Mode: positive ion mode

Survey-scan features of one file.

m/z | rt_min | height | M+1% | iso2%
496.340 | 7.41 | 7.1e3 | 20 | -
186.981 | 7.41 | 4.1e3 | - | -
133.063 | 7.41 | 4.1e3 | - | -
229.142 | 7.42 | 4.6e3 | - | -
538.385 | 7.43 | 1.5e4 | 25 | -
125.083 | 7.43 | 6.7e3 | - | -
570.461 | 7.43 | 3.2e3 | 37 | -
560.372 | 7.44 | 5.3e3 | - | -
445.331 | 7.44 | 3.6e3 | - | -
526.433 | 7.45 | 3.5e3 | - | -
730.524 | 7.45 | 3.0e3 | 38 | -
280.098 | 7.46 | 3.3e3 | - | -
351.217 | 7.46 | 1.2e4 | 32 | 17
518.361 | 7.46 | 1.0e4 | 27 | 11
435.180 | 7.46 | 8.5e3 | 23 | -
293.225 | 7.46 | 4.6e3 | - | -
311.236 | 7.47 | 2.0e4 | 22 | -
453.161 | 7.47 | 3.2e3 | 30 | -
502.328 | 7.47 | 3.1e3 | - | -
772.612 | 7.47 | 3.0e3 | - | -
480.344 | 7.48 | 1.5e4 | 22 | -
280.095 | 7.48 | 3.4e3 | - | -
142.983 | 7.48 | 5.6e3 | - | -
522.352 | 7.48 | 4.2e3 | 25 | -
562.420 | 7.49 | 3.8e3 | 36 | -
482.406 | 7.49 | 3.4e3 | - | -
396.454 | 7.49 | 3.3e3 | 29 | -
679.417 | 7.49 | 5.4e3 | - | -
378.298 | 7.49 | 4.7e3 | - | -
229.142 | 7.49 | 4.4e3 | - | -
564.403 | 7.50 | 4.2e3 | - | -
217.107 | 7.50 | 6.5e3 | - | -
321.214 | 7.51 | 1.2e4 | - | -
280.099 | 7.51 | 7.5e3 | - | -
241.885 | 7.51 | 7.2e3 | - | -
310.310 | 7.51 | 6.3e3 | - | -
151.035 | 7.51 | 5.8e3 | - | -
100.112 | 7.51 | 3.8e3 | - | -
256.263 | 7.51 | 1.6e4 | - | -
354.286 | 7.51 | 4.7e3 | - | -
752.516 | 7.51 | 4.6e3 | - | -
666.478 | 7.51 | 3.1e3 | - | -
516.384 | 7.51 | 2.9e3 | 36 | -
744.560 | 7.52 | 5.1e3 | - | -
460.270 | 7.52 | 3.2e3 | - | -
194.156 | 7.54 | 1.2e4 | - | -
343.286 | 7.54 | 9.0e3 | - | -
238.222 | 7.54 | 4.6e3 | - | -
352.178 | 7.54 | 1.3e4 | 23 | 38
311.151 | 7.54 | 1.2e4 | 30 | 40
219.210 | 7.54 | 1.0e4 | 17 | -
334.205 | 7.54 | 5.6e3 | - | -
318.228 | 7.54 | 4.4e3 | 33 | -
639.283 | 7.54 | 4.3e3 | 30 | -
255.232 | 7.54 | 3.9e3 | - | -
293.177 | 7.55 | 3.5e3 | - | -
359.242 | 7.55 | 3.4e3 | - | -
735.671 | 7.55 | 2.2e4 | - | -
742.775 | 7.55 | 1.9e4 | - | -
796.546 | 7.55 | 1.2e4 | 40 | -
755.492 | 7.55 | 4.7e3 | - | -
377.185 | 7.56 | 1.6e4 | 42 | -
804.399 | 7.56 | 1.1e4 | 35 | 9
721.185 | 7.56 | 2.3e4 | - | -
159.076 | 7.56 | 1.7e4 | 9 | -
753.360 | 7.56 | 1.3e4 | 36 | -
325.138 | 7.56 | 1.0e4 | 16 | -
529.255 | 7.56 | 8.8e3 | 31 | -
703.447 | 7.56 | 8.0e3 | 37 | -
378.184 | 7.56 | 7.2e3 | 46 | -
360.211 | 7.56 | 6.2e3 | 71 | -
585.317 | 7.56 | 4.9e3 | 34 | -
490.217 | 7.56 | 3.5e3 | 32 | -
721.559 | 7.57 | 3.8e3 | - | -
565.312 | 7.58 | 1.3e4 | 26 | 10
583.323 | 7.58 | 2.3e4 | 27 | -
484.436 | 7.58 | 2.1e4 | 27 | -
259.170 | 7.58 | 1.9e4 | 20 | -
669.416 | 7.58 | 1.8e4 | 37 | 10
717.683 | 7.58 | 1.5e4 | - | -
359.166 | 7.58 | 8.7e3 | - | -
724.517 | 7.58 | 7.4e3 | - | -
245.227 | 7.58 | 5.3e3 | - | -
796.573 | 7.58 | 5.3e3 | - | -
757.376 | 7.58 | 4.7e3 | 37 | -
203.179 | 7.58 | 4.7e3 | - | -
128.061 | 7.58 | 4.4e3 | - | -
739.399 | 7.58 | 3.5e3 | - | -
209.154 | 7.58 | 3.5e3 | - | -
358.165 | 7.58 | 3.5e3 | - | -
599.503 | 7.58 | 3.1e3 | - | -
171.117 | 7.58 | 3.0e3 | - | -
510.451 | 7.59 | 2.0e4 | 27 | -
235.169 | 7.59 | 1.8e4 | 19 | -
605.550 | 7.59 | 9.5e3 | 37 | -
207.136 | 7.59 | 8.6e3 | - | -
627.532 | 7.59 | 7.6e3 | 44 | -
577.519 | 7.59 | 7.4e3 | 35 | -
812.609 | 7.59 | 7.1e3 | - | -
794.595 | 7.59 | 6.8e3 | 30 | -
876.567 | 7.59 | 6.2e3 | 43 | 19
365.161 | 7.59 | 5.7e3 | - | -
645.298 | 7.59 | 4.9e3 | 35 | -
757.554 | 7.59 | 4.7e3 | - | -
675.431 | 7.59 | 4.0e3 | 37 | -
115.054 | 7.59 | 4.0e3 | - | -
223.170 | 7.59 | 4.0e3 | - | -
177.164 | 7.59 | 3.6e3 | - | -
770.607 | 7.59 | 3.5e3 | - | -
131.085 | 7.59 | 3.5e3 | - | -
135.117 | 7.59 | 3.3e3 | - | -
121.101 | 7.59 | 3.0e3 | - | -
712.457 | 7.59 | 2.9e3 | - | -
850.552 | 7.59 | 2.3e4 | 36 | 8
782.851 | 7.59 | 2.2e4 | - | -
341.305 | 7.59 | 2.0e4 | 19 | -
118.065 | 7.59 | 1.8e4 | - | -
687.388 | 7.59 | 1.2e4 | 40 | 42
813.682 | 7.59 | 1.0e4 | 53 | 18
603.533 | 7.59 | 9.4e3 | 39 | -
411.181 | 7.59 | 9.4e3 | 29 | -
744.573 | 7.59 | 7.3e3 | - | -
774.609 | 7.59 | 5.5e3 | - | -
666.481 | 7.59 | 5.3e3 | 30 | -
249.185 | 7.59 | 3.5e3 | - | -
407.259 | 7.59 | 3.5e3 | - | -
417.199 | 7.60 | 4.3e3 | - | -
480.344 | 7.60 | 2.0e4 | 23 | -
502.329 | 7.60 | 3.8e3 | - | -
429.156 | 7.60 | 3.0e3 | - | -
633.518 | 7.61 | 3.9e3 | 41 | -
371.265 | 7.61 | 5.4e3 | - | -
313.272 | 7.62 | 1.4e4 | 20 | -
425.287 | 7.62 | 7.5e3 | 23 | -
410.471 | 7.62 | 3.9e3 | 30 | -
400.271 | 7.62 | 3.7e3 | - | -
740.482 | 7.62 | 5.0e3 | - | -
125.083 | 7.64 | 8.1e3 | - | -
142.983 | 7.64 | 4.1e3 | - | -
515.357 | 7.64 | 3.1e3 | - | -
280.095 | 7.65 | 3.4e3 | - | -
217.107 | 7.65 | 5.8e3 | - | -
174.127 | 7.65 | 3.8e3 | - | -
751.413 | 7.65 | 3.6e3 | - | -
229.142 | 7.66 | 4.7e3 | - | -
336.324 | 7.66 | 3.8e3 | - | -
247.167 | 7.66 | 3.5e3 | - | -
387.182 | 7.66 | 1.9e4 | 24 | 33
369.209 | 7.66 | 1.5e4 | 21 | -
354.336 | 7.66 | 6.6e3 | 23 | -
506.361 | 7.66 | 5.7e3 | 28 | -
437.195 | 7.66 | 5.3e3 | - | -
552.404 | 7.66 | 3.4e3 | - | -
343.287 | 7.68 | 8.6e3 | 51 | -
182.962 | 7.68 | 4.0e3 | - | -
175.148 | 7.68 | 4.0e3 | - | -
259.242 | 7.68 | 3.5e3 | - | -
834.592 | 7.69 | 1.1e4 | - | -
741.533 | 7.69 | 8.9e3 | 67 | -
344.242 | 7.69 | 7.3e3 | 32 | -
836.671 | 7.69 | 4.8e3 | 39 | -
793.545 | 7.69 | 4.2e3 | - | -
303.216 | 7.69 | 3.9e3 | 31 | -
189.164 | 7.69 | 3.8e3 | - | -
725.830 | 7.69 | 3.7e3 | - | -
783.071 | 7.69 | 3.6e3 | - | -
574.385 | 7.69 | 3.5e3 | - | -
816.584 | 7.69 | 3.1e3 | - | -
281.247 | 7.69 | 2.0e4 | - | -
325.212 | 7.69 | 1.6e4 | 17 | -
778.536 | 7.69 | 1.2e4 | 39 | -
876.569 | 7.69 | 1.2e4 | 43 | 18
723.494 | 7.69 | 1.2e4 | - | -
766.570 | 7.69 | 1.1e4 | - | -
804.549 | 7.69 | 1.1e4 | 27 | -
794.585 | 7.69 | 8.9e3 | 33 | 86
666.477 | 7.69 | 7.7e3 | 29 | -
335.164 | 7.69 | 7.4e3 | 21 | -
639.386 | 7.69 | 6.5e3 | 39 | -
848.542 | 7.69 | 6.2e3 | 35 | -
707.371 | 7.69 | 5.4e3 | - | -
833.583 | 7.69 | 4.8e3 | - | -
341.161 | 7.69 | 4.6e3 | - | -
362.243 | 7.69 | 3.6e3 | - | -
808.873 | 7.69 | 3.5e3 | - | -
193.159 | 7.69 | 3.2e3 | - | -
792.584 | 7.69 | 3.2e3 | - | -
161.134 | 7.69 | 3.1e3 | - | -
752.524 | 7.70 | 1.2e4 | 31 | -
494.317 | 7.70 | 7.4e3 | - | -
360.221 | 7.70 | 7.2e3 | - | -
393.199 | 7.70 | 5.1e3 | - | -
282.281 | 7.70 | 7.2e3 | - | -
546.486 | 7.70 | 4.7e3 | 39 | -
626.395 | 7.70 | 4.6e3 | - | -
357.300 | 7.72 | 6.2e3 | 24 | -
578.416 | 7.72 | 4.3e3 | - | -
865.515 | 7.72 | 3.1e3 | - | -
407.312 | 7.72 | 5.0e3 | 24 | -
429.298 | 7.72 | 5.0e3 | 27 | -
199.188 | 7.73 | 7.8e3 | - | -
280.098 | 7.73 | 3.6e3 | - | -
308.295 | 7.73 | 3.4e3 | - | -
716.548 | 7.73 | 5.6e3 | 32 | -
424.487 | 7.73 | 3.6e3 | 30 | -
415.235 | 7.74 | 5.7e3 | 28 | -
353.265 | 7.74 | 3.9e3 | - | -
730.539 | 7.75 | 4.3e3 | - | -
709.494 | 7.76 | 4.5e3 | - | -
672.520 | 7.76 | 6.7e3 | 40 | -
236.070 | 7.76 | 3.5e3 | - | -
217.107 | 7.77 | 6.3e3 | - | -
629.501 | 7.77 | 3.0e3 | - | -
554.317 | 7.78 | 3.0e3 | - | -
621.438 | 7.79 | 1.2e4 | - | -
628.499 | 7.79 | 9.0e3 | - | -
284.910 | 7.79 | 3.4e3 | - | -
460.271 | 7.79 | 3.4e3 | 44 | -
492.345 | 7.79 | 2.9e3 | - | -
210.127 | 7.79 | 9.3e3 | 15 | -
247.167 | 7.79 | 3.1e3 | - | -
217.104 | 7.80 | 6.8e3 | - | -
281.212 | 7.80 | 3.4e3 | - | -
584.470 | 7.81 | 9.4e3 | 31 | -
104.107 | 7.81 | 9.3e3 | - | -
589.432 | 7.81 | 3.2e3 | - | -
331.262 | 7.81 | 1.4e4 | 22 | -
387.182 | 7.81 | 5.5e3 | 23 | 37
362.237 | 7.81 | 3.4e3 | - | -
375.226 | 7.82 | 1.3e4 | - | -
537.351 | 7.82 | 2.1e4 | - | -
357.300 | 7.82 | 1.9e4 | 22 | -
540.444 | 7.82 | 1.0e4 | 29 | -
247.244 | 7.82 | 4.6e3 | - | -
280.098 | 7.82 | 4.0e3 | - | -
337.104 | 7.82 | 3.6e3 | - | -
379.282 | 7.83 | 1.8e4 | 18 | -
265.253 | 7.83 | 1.4e4 | 19 | -
441.253 | 7.83 | 6.2e3 | 28 | -
471.332 | 7.83 | 3.9e3 | - | -
545.402 | 7.83 | 3.7e3 | 51 | -
580.336 | 7.83 | 4.7e3 | - | -
518.362 | 7.83 | 4.3e3 | 27 | -
534.390 | 7.83 | 3.5e3 | - | -
395.350 | 7.83 | 3.4e3 | 31 | -
217.107 | 7.84 | 5.9e3 | - | -
100.957 | 7.84 | 5.8e3 | - | -
196.313 | 7.84 | 4.3e3 | - | -
496.420 | 7.84 | 8.0e3 | 26 | -
438.503 | 7.84 | 6.6e3 | 33 | -
501.375 | 7.84 | 5.4e3 | 36 | -
363.183 | 7.85 | 1.9e4 | 22 | 33
345.210 | 7.85 | 3.9e3 | - | -
538.516 | 7.85 | 3.0e3 | - | -
600.400 | 7.85 | 1.6e4 | 28 | 6
351.226 | 7.85 | 6.2e3 | 19 | -
445.336 | 7.85 | 4.4e3 | - | -
769.584 | 7.85 | 3.9e3 | - | -
484.469 | 7.86 | 9.6e3 | 29 | -
400.304 | 7.86 | 4.1e3 | - | -
452.395 | 7.86 | 4.0e3 | - | -
457.350 | 7.87 | 7.0e3 | 31 | -
718.571 | 7.87 | 3.0e3 | - | -
371.101 | 7.87 | 1.0e4 | 27 | 22
355.068 | 7.87 | 8.2e3 | 31 | -
387.303 | 7.87 | 5.4e3 | - | -
391.339 | 7.87 | 3.9e3 | - | -
796.580 | 7.87 | 3.7e3 | - | -
372.100 | 7.87 | 3.5e3 | - | -
559.130 | 7.88 | 2.2e4 | 44 | 32
91.505 | 7.88 | 1.2e4 | - | -
369.295 | 7.88 | 5.3e3 | - | -
100.511 | 7.89 | 4.7e3 | - | -
280.095 | 7.89 | 3.8e3 | - | -
98.962 | 7.90 | 1.4e4 | - | -
165.991 | 7.90 | 8.7e3 | - | -
167.986 | 7.90 | 3.8e3 | - | -
236.070 | 7.90 | 4.3e3 | - | -
338.338 | 7.92 | 5.1e3 | - | -
184.986 | 7.92 | 1.6e4 | - | -
69.994 | 7.92 | 3.1e3 | - | -
140.997 | 7.93 | 1.3e4 | - | -
361.234 | 7.93 | 1.3e4 | - | -
99.513 | 7.93 | 1.1e4 | - | -
551.346 | 7.93 | 9.4e3 | 30 | -
665.466 | 7.93 | 7.5e3 | - | -
118.123 | 7.93 | 9.1e3 | - | -
186.981 | 7.93 | 6.9e3 | - | -
142.988 | 7.93 | 6.1e3 | - | -
445.331 | 7.93 | 4.0e3 | - | -
143.959 | 7.94 | 9.1e3 | - | -
125.084 | 7.94 | 1.2e4 | - | -
328.319 | 7.94 | 5.9e3 | - | -
362.237 | 7.95 | 3.0e3 | - | -
472.363 | 7.95 | 7.4e3 | - | -
744.566 | 7.95 | 5.5e3 | - | -
452.518 | 7.96 | 4.9e3 | - | -
428.335 | 7.96 | 8.3e3 | 27 | -
247.167 | 7.96 | 4.0e3 | - | -
384.309 | 7.96 | 3.3e3 | - | -
167.991 | 7.96 | 3.2e3 | - | -
229.139 | 7.97 | 6.1e3 | - | -
279.092 | 7.98 | 2.3e4 | 17 | -
538.330 | 7.98 | 1.5e4 | 23 | -
604.436 | 7.98 | 4.8e3 | - | -
865.524 | 7.98 | 4.3e3 | - | -
145.954 | 7.98 | 4.0e3 | - | -
796.516 | 7.98 | 3.8e3 | 44 | -
562.387 | 7.98 | 3.2e3 | - | -
494.590 | 7.98 | 3.1e3 | - | -
322.346 | 7.98 | 3.1e3 | - | -
882.490 | 7.99 | 5.9e3 | - | -
284.297 | 8.01 | 1.7e4 | - | -
332.335 | 8.01 | 1.3e4 | - | -
312.328 | 8.01 | 8.6e3 | - | -
310.314 | 8.01 | 7.7e3 | - | -
393.212 | 8.01 | 7.0e3 | - | -
377.242 | 8.01 | 1.6e4 | 19 | -
184.073 | 8.01 | 1.4e4 | - | -
734.566 | 8.01 | 1.2e4 | - | -
433.270 | 8.01 | 7.0e3 | 28 | -
111.020 | 8.01 | 4.9e3 | - | -
796.587 | 8.01 | 4.2e3 | - | -
220.023 | 8.01 | 3.6e3 | - | -
745.594 | 8.01 | 3.3e3 | - | -
125.985 | 8.01 | 3.0e3 | - | -
760.865 | 8.02 | 2.3e4 | 6 | -
746.596 | 8.02 | 1.8e4 | 39 | 14
389.197 | 8.02 | 1.8e4 | 21 | 34
496.375 | 8.02 | 1.3e4 | 26 | -
118.066 | 8.02 | 9.4e3 | - | -
564.339 | 8.02 | 8.0e3 | - | -
744.571 | 8.02 | 6.9e3 | - | -
766.545 | 8.02 | 6.1e3 | - | -
772.610 | 8.02 | 5.9e3 | 37 | -
461.266 | 8.02 | 3.2e3 | - | -
371.225 | 8.02 | 3.0e3 | - | -
518.356 | 8.02 | 7.0e3 | 25 | -
733.555 | 8.02 | 6.0e3 | - | -
383.278 | 8.02 | 4.2e3 | - | -
770.608 | 8.02 | 4.2e3 | - | -
718.572 | 8.02 | 3.4e3 | - | -
735.585 | 8.03 | 2.9e3 | - | -
730.537 | 8.03 | 7.3e3 | - | -
422.302 | 8.03 | 5.4e3 | 19 | -
498.489 | 8.03 | 3.5e3 | 31 | -
591.381 | 8.03 | 3.0e3 | 33 | -
229.142 | 8.04 | 6.7e3 | - | -
166.106 | 8.04 | 5.3e3 | - | -
560.406 | 8.04 | 1.8e4 | - | -
217.104 | 8.05 | 6.5e3 | - | -
562.565 | 8.06 | 3.0e3 | - | -
561.407 | 8.07 | 5.7e3 | - | -
883.499 | 8.07 | 4.0e3 | - | -
540.534 | 8.07 | 1.7e4 | 34 | 6
603.380 | 8.07 | 6.7e3 | 36 | -
466.535 | 8.07 | 5.2e3 | 35 | -
473.264 | 8.08 | 1.2e4 | - | -
564.437 | 8.09 | 1.7e4 | 29 | 6
586.419 | 8.09 | 1.2e4 | 30 | 9
706.589 | 8.09 | 6.0e3 | - | -
828.546 | 8.09 | 3.5e3 | - | -
395.219 | 8.09 | 2.1e4 | 21 | 38
868.543 | 8.09 | 1.1e4 | - | -
753.526 | 8.10 | 3.9e3 | - | -
399.324 | 8.10 | 5.4e3 | - | -
229.139 | 8.11 | 5.3e3 | - | -
744.564 | 8.12 | 5.3e3 | - | -
400.305 | 8.12 | 3.8e3 | - | -
546.391 | 8.13 | 7.0e3 | 29 | -
339.288 | 8.14 | 6.6e3 | 24 | -
744.570 | 8.14 | 5.9e3 | - | -
766.569 | 8.14 | 1.9e4 | 34 | -
380.208 | 8.14 | 1.7e4 | 24 | 38
835.663 | 8.14 | 1.4e4 | 50 | 16
339.182 | 8.14 | 1.1e4 | 19 | 35
893.556 | 8.14 | 8.1e3 | 42 | -
790.554 | 8.14 | 5.5e3 | 51 | -
713.446 | 8.14 | 5.4e3 | 39 | -
764.544 | 8.14 | 4.9e3 | 39 | -
816.582 | 8.14 | 4.8e3 | - | -
830.560 | 8.14 | 4.6e3 | - | -
822.528 | 8.14 | 4.3e3 | 40 | -
793.554 | 8.14 | 4.0e3 | - | -
568.371 | 8.14 | 3.6e3 | 50 | -
362.237 | 8.14 | 3.5e3 | - | -
700.499 | 8.14 | 3.4e3 | - | -
832.579 | 8.15 | 2.1e4 | 34 | -
625.391 | 8.15 | 2.1e4 | 32 | 7
783.072 | 8.15 | 1.8e4 | - | -
834.593 | 8.15 | 1.8e4 | - | -
265.253 | 8.15 | 1.7e4 | 22 | -
794.585 | 8.15 | 1.7e4 | 32 | 66
876.566 | 8.15 | 1.5e4 | 41 | 18
808.872 | 8.15 | 1.3e4 | - | -
828.546 | 8.15 | 1.1e4 | - | -
824.553 | 8.15 | 1.0e4 | 29 | -
495.246 | 8.15 | 8.8e3 | 25 | -
848.540 | 8.15 | 8.2e3 | 36 | -
666.477 | 8.15 | 7.9e3 | 37 | -
